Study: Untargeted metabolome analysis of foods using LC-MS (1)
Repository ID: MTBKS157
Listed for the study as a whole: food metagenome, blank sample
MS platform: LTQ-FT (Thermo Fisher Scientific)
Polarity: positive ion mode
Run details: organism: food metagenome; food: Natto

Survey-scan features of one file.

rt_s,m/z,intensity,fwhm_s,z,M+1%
5307,1040.621,2.7e5,51,-,-
5312,613.455,3.2e5,53,1,34
5315,521.331,2.6e5,54,1,12
5319,1039.619,5.2e5,46,-,-
5328,380.280,2.9e5,14,-,-
5341,1038.675,7.1e5,16,-,-
5347,1052.690,2.8e5,16,1,50
5364,330.264,2.6e5,19,1,15
5371,1036.656,4.6e5,17,1,50
5387,1026.670,4.1e5,26,1,51
5402,966.615,2.1e5,15,1,45
5448,597.458,4.4e5,43,1,30
5497,597.303,2.4e5,84,1,25
5519,344.279,2.8e5,23,1,15
5525,627.468,7.5e5,31,1,30
5549,1038.669,4.4e5,18,1,57
5549,1022.638,3.4e5,22,1,52
5561,563.369,2.5e5,20,1,28
5571,1057.713,4.8e5,17,1,59
5582,980.629,5.2e5,32,1,55
5597,1050.668,4.1e5,24,1,54
5620,763.583,2.8e5,15,1,41
5664,611.474,2.7e5,32,1,31
5712,641.484,3.6e5,33,1,30
5726,1026.619,2.0e5,33,1,54
5726,1052.689,2.0e5,25,1,88
5751,1071.729,4.4e5,30,1,59
5780,1026.617,3.5e5,25,1,53
5797,1129.770,5.6e5,19,1,57
5799,1143.789,2.8e5,21,1,61
5811,1127.755,2.2e5,17,1,58
5813,1110.727,4.4e5,21,1,60
5844,980.630,1.9e5,27,1,46
5850,625.490,2.1e5,37,1,31
5867,358.295,6.7e5,21,1,18
5884,324.290,2.2e5,21,1,17
5896,1050.669,7.7e5,22,1,55
5901,994.646,6.4e5,33,1,52
5904,1020.662,3.2e5,18,1,53
5906,1040.635,5.7e5,20,1,56
